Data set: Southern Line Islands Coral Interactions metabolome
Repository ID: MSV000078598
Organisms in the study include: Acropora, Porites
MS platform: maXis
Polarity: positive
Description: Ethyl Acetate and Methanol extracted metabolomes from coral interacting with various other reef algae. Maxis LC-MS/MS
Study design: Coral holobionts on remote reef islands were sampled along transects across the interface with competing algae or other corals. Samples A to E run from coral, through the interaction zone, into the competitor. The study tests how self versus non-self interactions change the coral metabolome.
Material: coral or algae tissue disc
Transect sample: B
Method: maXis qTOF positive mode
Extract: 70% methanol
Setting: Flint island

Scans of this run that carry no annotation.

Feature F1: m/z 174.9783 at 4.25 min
107.076 <0.44>  110.954 <0.46>  118.929 <0.32>  124.975 <0.50>  125.991 <0.35>  133.016 <0.45>  136.974 <0.31>  138.951 <0.31>  138.974 <0.41>  139.949 <0.34>  143.075 <0.19>  148.945 <0.30>  156.969 <1.00>  157.963 <0.21>  158.970 <0.34>  174.975 <0.36>  174.979 <0.45>

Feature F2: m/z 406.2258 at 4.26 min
133.084 <0.33>  144.076 <0.34>  166.092 <0.28>  177.116 <0.42>  205.121 <0.31>  247.107 <0.39>  269.901 <0.31>  273.927 <0.35>  280.976 <0.38>  293.139 <0.32>  330.828 <0.35>  341.862 <0.39>  342.886 <0.31>  349.913 <0.38>  353.073 <0.33>  366.974 <0.30>  404.172 <0.29>  406.220 <1.00>

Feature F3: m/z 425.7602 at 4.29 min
124.086 <0.23>  133.086 <0.25>  135.048 <0.23>  144.079 <0.35>  149.035 <0.27>  166.089 <1.00>  188.104 <0.25>  191.020 <0.29>  200.129 <0.34>  222.144 <0.28>  271.919 <0.34>  328.970 <0.26>  331.172 <0.23>  348.157 <0.33>  355.902 <0.36>  379.171 <0.29>  394.835 <0.26>  423.720 <0.24>

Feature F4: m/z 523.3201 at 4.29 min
239.171 <0.61>  264.031 <0.74>  296.857 <0.87>  315.141 <0.74>  325.944 <0.89>  328.850 <0.69>  339.159 <0.76>  339.984 <0.78>  358.384 <0.94>  358.822 <0.70>  361.155 <1.00>  361.288 <0.74>  376.860 <0.61>  388.957 <0.59>  399.901 <0.69>  424.991 <0.98>  450.857 <0.65>  487.103 <0.69>

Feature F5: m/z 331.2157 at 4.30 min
105.032 <0.17>  138.137 <0.22>  149.047 <0.25>  157.043 <0.19>  165.111 <0.17>  179.999 <0.19>  186.921 <0.19>  191.072 <0.17>  191.923 <0.22>  195.074 <0.17>  204.916 <0.17>  212.930 <0.23>  224.047 <0.19>  226.892 <0.22>  273.181 <0.17>  290.117 <0.20>  329.183 <0.31>  331.213 <1.00>

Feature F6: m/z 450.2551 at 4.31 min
133.084 <0.50>  144.076 <0.49>  166.092 <0.57>  185.081 <0.52>  188.099 <0.50>  210.108 <0.43>  267.112 <0.49>  267.168 <0.43>  309.065 <0.43>  331.182 <0.54>  337.087 <0.39>  341.328 <0.41>  372.015 <0.42>  390.127 <0.51>  395.389 <0.46>  438.310 <0.48>  447.239 <1.00>  448.245 <0.49>

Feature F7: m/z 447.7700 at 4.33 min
122.061 <0.62>  133.089 <0.79>  144.077 <1.00>  166.095 <0.62>  221.156 <0.52>  222.141 <0.45>  265.168 <0.42>  341.225 <0.45>  348.143 <0.52>  349.682 <0.46>  350.926 <0.55>  364.841 <0.52>  369.142 <0.60>  370.371 <0.56>  396.347 <0.57>  409.004 <0.51>  412.812 <0.48>  445.385 <0.63>

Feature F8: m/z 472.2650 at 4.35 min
89.057 <1.00>  133.088 <0.84>  142.038 <0.84>  144.077 <0.88>  166.090 <0.63>  177.112 <0.78>  191.124 <0.76>  196.952 <0.64>  289.097 <0.64>  343.239 <0.63>  344.228 <0.64>  368.955 <0.78>  374.835 <0.88>  387.047 <0.81>  396.050 <0.69>  413.884 <0.67>  456.211 <0.76>  470.749 <0.66>

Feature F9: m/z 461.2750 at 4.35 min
133.087 <1.00>  144.083 <0.39>  155.096 <0.31>  156.102 <0.45>  177.108 <0.34>  199.128 <0.44>  210.117 <0.41>  221.137 <0.67>  263.036 <0.31>  283.075 <0.29>  309.135 <0.31>  341.189 <0.28>  345.892 <0.28>  346.900 <0.31>  349.123 <0.33>  370.880 <0.33>  378.384 <0.44>  459.268 <0.36>

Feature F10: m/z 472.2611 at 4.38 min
131.070 <0.10>  133.087 <0.20>  166.089 <0.10>  177.109 <0.16>  188.101 <0.12>  198.076 <0.08>  372.795 <0.12>  373.141 <0.10>  373.876 <0.10>  375.853 <0.10>  376.841 <0.16>  395.262 <0.12>  399.269 <0.10>  425.841 <0.09>  432.893 <0.08>  433.855 <0.12>  469.762 <0.09>  472.255 <1.00>

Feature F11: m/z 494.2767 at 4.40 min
120.086 <0.29>  133.087 <0.40>  146.119 <0.24>  166.091 <0.23>  175.093 <0.22>  188.104 <0.24>  210.111 <0.30>  346.143 <0.26>  408.870 <0.23>  413.269 <0.22>  414.167 <0.25>  415.140 <0.22>  428.507 <0.25>  468.876 <0.28>  470.351 <0.25>  477.009 <0.28>  491.289 <0.37>  494.270 <1.00>

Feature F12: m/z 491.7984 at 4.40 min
129.050 <0.49>  166.086 <0.97>  261.146 <0.45>  286.848 <0.43>  296.946 <0.48>  335.714 <0.66>  357.902 <0.44>  366.146 <0.48>  367.396 <0.46>  375.204 <0.46>  391.855 <0.41>  395.674 <0.40>  412.347 <0.45>  430.842 <0.41>  447.230 <0.45>  472.252 <0.41>  488.323 <0.41>  489.301 <1.00>

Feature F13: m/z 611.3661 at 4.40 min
133.067 <0.74>  213.148 <0.74>  311.175 <0.74>  388.003 <1.00>  391.150 <0.96>  391.288 <0.58>  424.163 <0.70>  459.042 <0.72>  490.945 <0.60>  492.260 <0.84>  494.781 <0.72>  512.589 <0.92>  529.800 <0.58>  530.744 <0.78>  549.803 <0.84>  556.821 <0.64>  609.199 <0.60>  609.582 <0.64>

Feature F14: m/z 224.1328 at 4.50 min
104.961 <0.32>  109.064 <0.23>  110.097 <0.25>  116.934 <0.24>  116.970 <0.46>  120.049 <0.24>  123.095 <0.23>  134.946 <0.23>  137.010 <0.32>  138.965 <0.28>  150.047 <0.35>  150.091 <1.00>  152.104 <0.26>  156.976 <0.30>  159.042 <0.26>  194.080 <0.28>  195.089 <0.50>  224.130 <0.48>

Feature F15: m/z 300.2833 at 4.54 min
95.017 <0.50>  127.983 <0.37>  139.070 <0.41>  140.142 <1.00>  145.096 <0.35>  179.068 <0.34>  193.897 <0.36>  206.009 <0.47>  209.161 <0.36>  227.054 <0.41>  229.080 <0.37>  234.104 <0.37>  235.174 <0.33>  238.781 <0.46>  256.123 <0.36>  263.739 <0.41>  273.115 <0.36>  285.118 <0.33>

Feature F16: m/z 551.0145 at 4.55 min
115.965 <0.75>  324.218 <0.78>  351.187 <0.86>  423.290 <0.69>  429.393 <0.93>  440.254 <1.00>  449.346 <0.69>  464.800 <0.76>  480.253 <0.80>  486.515 <0.73>  487.811 <0.69>  497.481 <0.88>  504.046 <0.80>  508.771 <0.93>  509.984 <0.76>  510.987 <0.71>  523.839 <0.71>  538.037 <0.80>

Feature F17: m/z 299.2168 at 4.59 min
107.086 <0.45>  136.924 <0.48>  137.960 <0.45>  142.083 <0.38>  162.954 <0.47>  170.008 <0.38>  170.101 <0.38>  172.111 <0.43>  184.109 <0.95>  185.119 <0.78>  197.131 <0.51>  198.133 <0.78>  199.135 <0.58>  205.081 <0.41>  213.148 <0.68>  238.144 <0.45>  254.191 <1.00>  292.120 <0.39>

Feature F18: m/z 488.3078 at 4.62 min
141.098 <0.93>  156.104 <0.89>  219.043 <0.95>  229.034 <0.89>  229.116 <1.00>  269.153 <0.77>  309.166 <0.70>  333.974 <0.79>  350.879 <0.82>  368.874 <0.71>  392.833 <0.95>  393.208 <0.77>  398.915 <0.84>  401.192 <0.80>  422.288 <1.00>  485.260 <0.84>  486.269 <0.82>  486.581 <0.71>

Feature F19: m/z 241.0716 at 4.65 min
105.033 <1.00>  113.062 <0.38>  135.125 <0.15>  144.059 <0.17>  144.899 <0.46>  154.995 <0.49>  156.142 <0.43>  157.003 <0.51>  158.995 <0.16>  162.901 <0.45>  173.053 <0.22>  185.079 <0.50>  194.941 <0.40>  198.046 <0.24>  202.199 <0.37>  210.899 <0.39>  214.015 <0.35>  219.044 <0.41>

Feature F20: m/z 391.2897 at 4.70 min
97.975 <0.27>  121.039 <0.29>  149.024 <1.00>  160.973 <0.23>  189.036 <0.30>  207.101 <0.26>  216.898 <0.29>  246.966 <0.25>  268.999 <0.24>  272.901 <0.24>  289.913 <0.39>  297.901 <0.25>  309.208 <0.23>  316.849 <0.31>  334.166 <0.23>  337.880 <0.31>  369.199 <0.22>  389.256 <0.25>

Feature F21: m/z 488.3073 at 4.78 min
130.993 <0.60>  131.077 <0.58>  166.924 <0.49>  191.127 <0.73>  248.253 <0.53>  252.056 <0.45>  299.125 <0.53>  306.192 <0.45>  314.862 <0.69>  320.894 <0.58>  322.890 <0.65>  328.890 <0.46>  353.167 <0.47>  396.756 <0.50>  402.685 <0.59>  413.266 <1.00>  428.858 <0.56>  440.689 <0.69>

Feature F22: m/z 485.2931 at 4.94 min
290.175 <0.28>  310.214 <0.42>  311.056 <0.31>  312.820 <0.30>  337.257 <1.00>  343.100 <0.28>  382.772 <0.30>  388.000 <0.41>  394.274 <0.39>  398.125 <0.27>  412.289 <0.36>  413.288 <0.38>  421.467 <0.28>  428.851 <0.45>  442.931 <0.32>  450.528 <0.39>  465.066 <0.28>  466.306 <0.28>

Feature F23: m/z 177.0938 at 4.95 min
100.079 <0.39>  116.057 <0.45>  116.072 <0.44>  116.929 <0.49>  117.067 <0.36>  117.082 <0.32>  121.080 <0.45>  122.099 <0.36>  124.975 <0.43>  133.975 <0.43>  134.945 <0.55>  138.956 <0.34>  138.963 <0.41>  156.961 <0.46>  156.968 <0.35>  156.974 <0.72>  157.955 <0.33>  174.967 <1.00>

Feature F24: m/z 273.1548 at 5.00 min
119.084 <1.00>  131.088 <0.55>  149.125 <0.58>  150.018 <0.60>  154.057 <0.59>  157.096 <0.67>  160.119 <0.71>  161.138 <0.59>  168.104 <0.69>  181.106 <0.73>  184.129 <0.55>  184.919 <0.59>  197.111 <0.56>  201.161 <0.66>  216.941 <0.90>  234.956 <0.84>  258.121 <0.71>  271.229 <0.65>

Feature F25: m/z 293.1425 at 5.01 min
152.112 <0.61>  160.132 <0.65>  172.098 <0.66>  193.944 <0.55>  202.975 <0.55>  208.099 <0.61>  214.898 <0.66>  221.747 <0.49>  224.915 <0.70>  228.917 <0.59>  229.143 <0.67>  233.152 <0.49>  235.123 <0.54>  236.939 <0.66>  245.149 <0.50>  253.133 <1.00>  262.147 <0.95>  290.137 <0.59>

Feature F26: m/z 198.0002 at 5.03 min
118.049 <0.24>  120.952 <0.41>  122.948 <0.45>  124.937 <0.24>  136.926 <0.23>  138.958 <0.35>  148.067 <0.28>  149.930 <0.22>  154.990 <0.21>  155.039 <0.21>  156.075 <0.25>  156.964 <1.00>  157.967 <0.26>  158.970 <0.39>  168.966 <0.23>  174.976 <0.51>  176.982 <0.41>  192.983 <0.23>

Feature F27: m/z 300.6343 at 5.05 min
91.055 <0.81>  116.974 <0.74>  157.023 <0.86>  168.085 <0.91>  198.110 <0.84>  211.113 <0.74>  213.942 <0.93>  224.903 <0.89>  231.143 <0.88>  235.120 <0.79>  244.130 <0.96>  245.133 <1.00>  253.141 <0.84>  254.142 <0.75>  263.126 <0.91>  264.174 <0.74>  266.290 <0.88>  272.188 <0.82>

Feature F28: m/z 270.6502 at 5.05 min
91.057 <0.93>  107.087 <0.95>  128.055 <0.70>  143.086 <0.74>  158.929 <0.72>  161.130 <0.70>  171.960 <0.68>  175.093 <0.93>  176.902 <0.81>  192.912 <0.72>  194.105 <0.74>  194.993 <0.91>  195.964 <0.86>  212.190 <1.00>  227.765 <0.91>  231.136 <0.96>  233.082 <0.79>  254.206 <0.82>

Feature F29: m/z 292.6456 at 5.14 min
124.079 <0.43>  143.003 <0.47>  160.137 <1.00>  181.085 <0.79>  192.111 <0.52>  204.993 <0.47>  205.098 <0.49>  205.141 <0.56>  223.159 <0.69>  225.958 <0.51>  231.139 <0.47>  234.126 <0.56>  235.129 <0.85>  236.100 <0.49>  243.115 <0.48>  249.082 <0.47>  249.214 <0.48>  275.158 <0.54>

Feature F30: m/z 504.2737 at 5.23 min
171.118 <0.42>  187.120 <0.38>  237.233 <0.38>  259.065 <0.46>  344.199 <0.44>  349.194 <0.36>  371.061 <0.41>  403.236 <0.33>  415.279 <0.37>  452.254 <0.40>  454.254 <0.35>  469.170 <0.62>  470.278 <0.36>  470.844 <0.36>  478.262 <0.35>  486.258 <1.00>  501.213 <0.34>  502.464 <0.58>

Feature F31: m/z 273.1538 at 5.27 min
133.071 <0.47>  184.081 <0.38>  202.094 <0.45>  208.111 <0.36>  212.118 <0.40>  212.907 <0.47>  215.110 <0.44>  217.749 <0.37>  234.906 <0.37>  235.126 <0.45>  244.130 <0.63>  245.119 <0.40>  249.314 <0.39>  250.110 <0.36>  253.140 <1.00>  255.145 <0.40>

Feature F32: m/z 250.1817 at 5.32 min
55.005 <0.40>  119.085 <0.44>  121.031 <0.42>  123.044 <0.40>  133.101 <0.45>  138.964 <0.43>  149.059 <0.41>  150.892 <0.45>  162.129 <0.42>  167.920 <0.43>  182.951 <0.43>  190.009 <0.45>  194.910 <0.39>  196.918 <0.42>  208.958 <0.43>  210.065 <0.46>  216.957 <0.45>  234.949 <1.00>

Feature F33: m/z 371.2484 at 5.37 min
117.024 <0.56>  119.083 <0.55>  134.097 <0.56>  149.132 <0.47>  169.088 <0.60>  183.072 <0.49>  187.101 <0.59>  201.085 <0.77>  209.042 <0.50>  219.086 <1.00>  219.138 <0.49>  238.111 <0.65>  256.158 <0.49>  256.942 <0.59>  260.910 <0.54>  311.203 <0.49>  329.208 <0.56>  349.213 <0.54>

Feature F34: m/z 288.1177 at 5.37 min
109.039 <0.62>  113.106 <0.58>  121.965 <0.44>  125.023 <0.42>  142.015 <0.50>  145.118 <0.80>  156.092 <0.60>  164.991 <0.44>  174.940 <0.51>  177.893 <0.57>  183.043 <0.48>  183.069 <1.00>  189.066 <0.47>  190.083 <0.53>  190.984 <0.66>  202.079 <0.50>  237.100 <0.87>  270.287 <0.48>

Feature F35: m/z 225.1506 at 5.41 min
108.056 <0.20>  110.977 <0.20>  120.950 <0.20>  122.971 <0.21>  123.103 <0.26>  125.010 <0.30>  131.081 <0.21>  138.962 <0.21>  143.022 <0.23>  145.069 <0.22>  154.045 <0.21>  154.067 <0.20>  156.971 <0.48>  167.065 <0.23>  171.107 <1.00>  174.993 <0.21>  197.022 <0.26>  201.076 <0.23>

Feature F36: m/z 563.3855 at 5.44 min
133.067 <0.10>  161.138 <0.12>  166.919 <0.11>  248.937 <0.12>  285.108 <0.11>  299.101 <0.11>  329.176 <0.14>  337.109 <0.15>  362.772 <0.13>  368.939 <0.13>  375.390 <0.12>  385.014 <0.11>  403.120 <0.11>  406.845 <0.11>  433.847 <0.11>  501.988 <0.16>  560.335 <0.17>  563.377 <1.00>

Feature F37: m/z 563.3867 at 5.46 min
182.050 <0.90>  184.075 <0.69>  219.226 <0.73>  226.955 <0.71>  250.170 <0.92>  277.179 <0.73>  292.903 <0.71>  323.140 <0.75>  328.912 <0.88>  333.141 <0.86>  351.881 <0.88>  362.128 <1.00>  393.812 <0.73>  400.845 <0.80>  494.843 <0.94>  496.833 <0.86>  528.326 <0.78>  537.026 <0.73>

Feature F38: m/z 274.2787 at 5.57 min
98.977 <0.44>  107.097 <0.43>  114.031 <0.47>  116.936 <0.48>  128.064 <0.48>  142.950 <0.50>  145.064 <0.45>  198.932 <0.67>  204.961 <0.46>  209.926 <0.43>  216.941 <0.67>  218.111 <0.42>  219.931 <0.51>  226.919 <0.47>  234.953 <1.00>  235.953 <0.41>  240.222 <0.43>  269.921 <0.48>

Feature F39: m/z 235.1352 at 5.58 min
110.972 <0.37>  122.101 <0.48>  129.883 <0.40>  133.101 <0.38>  134.097 <0.44>  140.916 <0.39>  149.117 <0.46>  159.098 <0.34>  161.095 <0.61>  166.955 <0.47>  172.096 <0.57>  174.909 <0.36>  189.067 <0.42>  198.918 <0.51>  203.099 <0.40>  203.131 <0.42>  216.936 <1.00>  225.984 <0.40>

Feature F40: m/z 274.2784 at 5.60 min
106.065 <0.50>  134.995 <0.43>  143.091 <0.59>  151.144 <0.46>  157.010 <0.43>  173.029 <0.59>  182.967 <0.49>  194.979 <0.56>  198.928 <0.49>  209.039 <0.47>  209.949 <0.48>  211.941 <0.63>  216.939 <0.42>  217.941 <0.54>  224.882 <0.43>  234.953 <1.00>  235.953 <0.68>  252.925 <0.49>

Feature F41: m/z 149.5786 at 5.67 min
87.025 <1.00>  96.031 <0.51>  104.013 <0.35>  107.076 <0.37>  110.016 <0.40>  120.051 <0.20>  124.010 <0.43>  125.139 <0.10>  128.962 <0.44>  133.011 <0.39>  134.944 <0.32>  138.023 <0.49>  143.017 <0.40>  147.025 <0.40>

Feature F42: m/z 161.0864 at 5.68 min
87.025 <0.39>  96.027 <0.77>  102.043 <0.20>  103.039 <0.20>  104.011 <0.20>  105.034 <0.41>  114.042 <0.64>  115.864 <0.17>  115.962 <0.16>  119.080 <0.19>  124.044 <0.19>  126.049 <0.21>  129.063 <0.20>  133.009 <0.15>  133.057 <0.19>  138.023 <1.00>  147.022 <0.17>  152.984 <0.17>

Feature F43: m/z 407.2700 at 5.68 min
105.056 <1.00>  114.056 <0.53>  152.072 <0.41>  198.048 <0.40>  198.127 <0.40>  201.082 <0.44>  215.127 <0.39>  215.190 <0.35>  218.102 <0.35>  248.162 <0.34>  251.026 <0.34>  260.936 <0.40>  284.829 <0.44>  302.875 <0.40>  315.013 <0.41>  316.152 <0.34>  345.059 <0.45>  364.879 <0.42>

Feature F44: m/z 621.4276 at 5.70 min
107.970 <0.13>  198.048 <0.12>  233.137 <0.16>  247.204 <0.13>  350.888 <0.14>  386.856 <0.11>  393.859 <0.17>  410.103 <0.11>  420.249 <0.11>  448.798 <0.12>  452.274 <0.11>  494.909 <0.13>  521.518 <0.15>  561.773 <0.16>  580.245 <0.13>  618.292 <0.13>  619.320 <0.14>  621.419 <1.00>

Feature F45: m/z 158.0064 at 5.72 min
88.954 <0.40>  108.028 <0.47>  121.940 <0.46>  133.980 <1.00>

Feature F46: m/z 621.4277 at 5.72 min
160.103 <0.12>  164.092 <0.12>  195.185 <0.10>  293.179 <0.11>  316.117 <0.12>  364.226 <0.09>  370.195 <0.11>  393.192 <0.09>  409.016 <0.10>  427.914 <0.12>  441.788 <0.09>  455.094 <0.13>  472.811 <0.09>  519.915 <0.09>  557.320 <0.09>  601.326 <0.11>  616.729 <0.10>  621.419 <1.00>

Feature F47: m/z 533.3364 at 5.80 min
148.120 <0.42>  159.120 <0.49>  237.109 <0.41>  290.185 <0.41>  293.193 <0.37>  311.143 <0.39>  344.155 <0.39>  357.895 <0.42>  376.223 <0.44>  400.248 <0.36>  402.992 <0.35>  446.873 <0.42>  447.854 <0.37>  451.805 <0.46>  482.008 <0.45>  515.708 <0.43>  531.350 <0.52>  533.330 <1.00>

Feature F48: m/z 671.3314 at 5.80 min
99.082 <0.33>  120.090 <0.34>  147.114 <0.37>  149.095 <0.38>  161.133 <0.38>  163.063 <0.38>  273.177 <0.32>  361.156 <0.33>  402.908 <0.38>  446.898 <0.32>  453.160 <0.36>  456.470 <0.34>  467.387 <0.46>  500.901 <0.40>  502.787 <0.38>  570.858 <0.38>  644.249 <0.33>  671.326 <1.00>

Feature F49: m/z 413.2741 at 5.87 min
62.044 <0.32>  119.085 <1.00>  133.066 <0.33>  135.083 <0.30>  138.130 <0.30>  152.952 <0.36>  183.129 <0.33>  189.061 <0.48>  215.108 <0.37>  251.121 <0.30>  269.224 <0.30>  299.125 <0.31>  301.249 <0.30>  310.841 <0.36>  325.973 <0.35>  350.844 <0.44>  359.063 <0.35>  399.874 <0.36>

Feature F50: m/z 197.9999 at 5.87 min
86.910 <0.32>  110.004 <0.29>  116.899 <0.32>  122.953 <0.25>  125.014 <0.21>  126.951 <0.31>  138.957 <0.12>  140.046 <0.32>  140.957 <0.27>  156.956 <0.21>  156.977 <0.18>  159.060 <0.24>  162.946 <0.33>  168.075 <0.29>  171.118 <0.24>  174.971 <1.00>

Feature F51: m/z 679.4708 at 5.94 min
129.102 <0.18>  133.973 <0.18>  147.104 <0.16>  147.124 <0.18>  161.110 <0.18>  173.115 <0.23>  177.129 <0.18>  260.213 <0.16>  274.063 <0.19>  353.267 <0.16>  427.881 <0.19>  484.104 <0.22>  526.859 <0.17>  662.266 <0.17>  664.414 <0.18>  676.903 <0.22>  676.996 <0.17>  679.466 <1.00>

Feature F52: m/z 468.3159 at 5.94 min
151.078 <0.31>  163.152 <0.24>  171.154 <0.25>  184.072 <1.00>  185.072 <0.25>  215.067 <0.23>  219.188 <0.24>  223.139 <0.27>  237.147 <0.23>  239.079 <0.30>  242.166 <0.29>  258.114 <0.27>  307.203 <0.29>  307.946 <0.44>  309.254 <0.23>  335.181 <0.27>  412.296 <0.26>  450.313 <0.25>

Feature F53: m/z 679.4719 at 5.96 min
97.065 <0.14>  104.973 <0.14>  128.034 <0.11>  135.053 <0.14>  161.138 <0.16>  189.168 <0.14>  213.166 <0.15>  241.207 <0.13>  352.258 <0.13>  407.178 <0.13>  421.233 <0.12>  443.966 <0.13>  511.193 <0.12>  528.345 <0.13>  560.298 <0.12>  597.160 <0.16>  597.530 <0.12>  679.462 <1.00>

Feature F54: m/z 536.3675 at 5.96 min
95.085 <0.50>  104.108 <0.89>  132.084 <0.44>  132.100 <0.44>  214.094 <0.51>  262.198 <0.42>  271.030 <0.43>  337.095 <0.42>  338.195 <0.41>  339.914 <0.54>  340.186 <0.44>  347.059 <0.56>  474.756 <0.46>  480.114 <0.57>  518.344 <0.41>  533.269 <1.00>  534.341 <0.44>  534.810 <0.44>

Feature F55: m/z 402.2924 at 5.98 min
121.063 <0.14>  123.077 <0.15>  156.035 <0.15>  163.155 <0.14>  185.114 <0.13>  195.102 <0.26>  201.062 <0.13>  218.096 <0.15>  219.046 <0.15>  230.051 <0.16>  230.139 <0.32>  233.034 <0.15>  254.188 <0.13>  255.203 <0.15>  264.889 <0.13>  286.201 <1.00>  292.066 <0.13>  331.168 <0.13>

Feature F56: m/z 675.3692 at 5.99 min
145.048 <0.20>  149.095 <0.20>  159.120 <0.20>  161.132 <0.31>  172.127 <0.19>  174.138 <0.27>  175.148 <0.49>  185.135 <0.31>  225.154 <0.19>  229.134 <0.20>  241.196 <0.40>  259.205 <1.00>  260.213 <0.26>  339.177 <0.19>  351.254 <0.45>  424.660 <0.22>  437.206 <0.26>  470.853 <0.20>

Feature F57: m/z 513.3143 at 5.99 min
119.084 <0.65>  129.077 <0.51>  132.096 <0.44>  145.103 <0.44>  161.132 <0.50>  163.066 <0.41>  175.148 <0.68>  205.167 <0.49>  259.205 <1.00>  275.211 <0.44>  289.118 <0.41>  309.734 <0.47>  351.258 <0.62>  390.049 <0.46>  460.763 <0.41>  510.340 <0.56>  511.289 <0.51>  511.328 <0.42>

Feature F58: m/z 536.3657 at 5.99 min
104.106 <1.00>  137.073 <0.51>  194.904 <0.46>  212.968 <0.46>  241.087 <0.57>  282.971 <0.68>  293.053 <0.40>  305.169 <0.49>  310.259 <0.43>  319.199 <0.48>  351.221 <0.42>  356.143 <0.43>  383.781 <0.50>  395.002 <0.39>  435.907 <0.47>  522.315 <0.73>  533.267 <0.74>  534.297 <0.40>

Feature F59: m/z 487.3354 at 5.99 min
137.138 <0.80>  209.068 <0.78>  209.111 <0.82>  220.176 <0.96>  276.126 <0.82>  278.217 <0.94>  293.077 <0.84>  319.022 <0.94>  331.219 <0.78>  357.665 <0.94>  384.144 <0.80>  384.995 <0.86>  402.054 <0.82>  414.330 <0.92>  415.275 <1.00>  445.982 <0.88>  446.280 <0.86>  473.391 <0.94>

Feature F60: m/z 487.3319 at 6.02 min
97.065 <0.08>  104.990 <0.10>  109.066 <0.10>  163.114 <0.09>  163.155 <0.09>  169.104 <0.09>  215.099 <0.10>  219.052 <0.10>  308.226 <0.08>  345.111 <0.08>  380.975 <0.09>  387.188 <0.11>  401.228 <0.09>  405.790 <0.09>  410.835 <0.09>  428.857 <0.08>  485.238 <0.09>  487.328 <1.00>

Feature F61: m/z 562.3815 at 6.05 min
104.106 <0.60>  178.111 <0.42>  227.087 <0.31>  238.166 <0.30>  275.036 <0.28>  289.155 <0.42>  295.156 <0.45>  325.014 <0.31>  328.854 <0.34>  330.661 <0.30>  362.170 <0.29>  419.397 <0.39>  440.709 <0.31>  486.800 <0.29>  498.876 <0.32>  506.296 <0.29>  537.313 <0.30>  562.379 <1.00>

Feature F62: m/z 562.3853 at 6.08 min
104.107 <1.00>  123.082 <0.40>  133.093 <0.35>  135.051 <0.29>  157.018 <0.31>  181.101 <0.37>  188.118 <0.42>  248.997 <0.31>  300.835 <0.30>  335.161 <0.39>  358.976 <0.30>  376.262 <0.35>  379.853 <0.28>  429.129 <0.38>  441.805 <0.30>  443.199 <0.27>  449.979 <0.28>  504.833 <0.30>

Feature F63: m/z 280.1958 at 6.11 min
109.096 <0.28>  109.112 <0.41>  121.028 <0.29>  131.004 <0.29>  149.026 <0.52>  150.098 <0.29>  154.082 <0.29>  165.090 <0.27>  167.045 <0.24>  180.983 <0.24>  195.092 <0.30>  197.117 <0.31>  199.050 <0.29>  213.038 <0.27>  222.156 <0.29>  224.131 <1.00>  225.136 <0.28>  248.074 <0.23>

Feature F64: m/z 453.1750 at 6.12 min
104.105 <0.78>  119.089 <0.28>  155.064 <0.26>  184.075 <1.00>  185.076 <0.30>  239.085 <0.42>  251.121 <0.26>  258.060 <0.30>  276.087 <0.25>  280.133 <0.26>  339.331 <0.28>  341.240 <0.26>  347.712 <0.29>  356.898 <0.27>  377.150 <0.34>  378.040 <0.29>  402.186 <0.34>  451.242 <0.61>

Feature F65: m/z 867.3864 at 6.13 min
135.051 <0.12>  289.158 <0.11>  438.198 <0.11>  450.245 <0.15>  453.169 <1.00>  454.172 <0.39>  454.208 <0.12>  454.869 <0.12>  455.176 <0.20>  455.340 <0.11>  481.445 <0.11>  542.520 <0.13>  685.203 <0.13>  754.615 <0.11>  766.680 <0.13>  830.006 <0.11>  845.039 <0.11>  864.305 <0.12>

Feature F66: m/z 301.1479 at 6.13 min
92.914 <0.36>  97.067 <0.38>  102.090 <0.41>  107.090 <0.49>  135.111 <0.39>  142.079 <0.41>  165.116 <0.39>  165.167 <0.37>  189.146 <0.39>  192.972 <0.40>  197.886 <0.42>  199.080 <0.40>  201.096 <0.44>  212.108 <0.49>  251.901 <0.37>  254.190 <0.41>  268.300 <1.00>  279.094 <0.39>

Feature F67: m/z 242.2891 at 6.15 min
98.973 <0.24>  100.113 <0.30>  104.951 <0.33>  111.985 <0.23>  122.998 <0.22>  125.989 <0.27>  129.059 <0.24>  134.945 <0.32>  148.947 <0.31>  156.999 <0.27>  157.091 <0.28>  166.980 <0.22>  171.105 <1.00>  185.114 <0.28>  192.881 <0.25>  208.005 <0.31>  227.126 <0.23>  233.089 <0.24>

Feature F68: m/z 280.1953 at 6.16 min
109.103 <0.25>  110.106 <0.28>  115.974 <0.23>  149.022 <0.41>  150.087 <0.28>  154.129 <0.24>  154.995 <0.24>  169.013 <0.30>  170.011 <0.37>  182.120 <0.26>  184.112 <0.23>  185.135 <0.32>  194.083 <0.25>  195.083 <0.36>  210.126 <0.24>  224.125 <1.00>  233.083 <0.25>  280.192 <0.26>

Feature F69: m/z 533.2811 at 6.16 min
104.109 <1.00>  132.104 <0.50>  135.072 <0.43>  230.129 <0.50>  259.084 <0.40>  259.212 <0.55>  277.176 <0.57>  279.131 <0.45>  289.148 <0.69>  294.326 <0.41>  320.171 <0.43>  334.018 <0.59>  355.114 <0.41>  358.019 <0.48>  372.223 <0.44>  402.857 <0.59>  473.218 <0.41>  488.242 <0.48>

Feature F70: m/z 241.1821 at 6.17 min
101.951 <0.18>  109.977 <0.18>  141.038 <0.20>  143.068 <0.22>  156.075 <0.20>  157.091 <0.20>  158.098 <0.32>  170.094 <0.20>  171.101 <1.00>  172.112 <0.21>  184.112 <0.36>  186.117 <0.20>  209.950 <0.18>  212.147 <0.19>  217.019 <0.18>  224.011 <0.19>  224.089 <0.19>  226.113 <0.23>

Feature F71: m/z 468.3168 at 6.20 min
104.107 <0.21>  105.108 <0.08>  124.998 <0.10>  134.088 <0.06>  135.123 <0.06>  165.092 <0.05>  184.075 <1.00>  184.108 <0.06>  185.080 <0.09>  186.071 <0.06>  227.186 <0.06>  269.153 <0.06>  285.243 <0.14>  339.042 <0.06>  379.043 <0.06>  387.867 <0.06>  448.264 <0.07>  468.311 <0.06>

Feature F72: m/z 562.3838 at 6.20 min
104.108 <1.00>  132.103 <0.85>  146.986 <0.32>  159.083 <0.26>  220.933 <0.26>  240.028 <0.36>  266.125 <0.29>  311.239 <0.25>  315.212 <0.25>  335.077 <0.31>  335.219 <0.34>  336.175 <0.28>  347.204 <0.25>  437.474 <0.29>  445.982 <0.29>  456.003 <0.31>  467.947 <0.37>  559.296 <0.31>

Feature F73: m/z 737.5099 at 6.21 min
159.115 <0.30>  167.045 <0.35>  210.082 <0.30>  249.192 <0.25>  319.161 <0.25>  327.186 <0.32>  376.282 <0.28>  437.220 <0.32>  460.212 <0.28>  485.287 <0.25>  488.300 <0.28>  507.300 <0.32>  519.589 <0.28>  577.693 <0.40>  591.746 <0.29>  627.318 <0.27>  639.037 <0.31>  737.508 <1.00>

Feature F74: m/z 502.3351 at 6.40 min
159.002 <0.31>  168.075 <0.32>  184.070 <0.35>  194.119 <0.30>  202.111 <0.30>  225.118 <0.31>  226.068 <0.45>  248.128 <0.31>  249.066 <0.28>  272.228 <0.28>  278.144 <0.33>  321.133 <0.28>  355.182 <0.31>  370.309 <0.42>  393.713 <0.29>  443.256 <1.00>  444.257 <0.33>  446.280 <0.28>
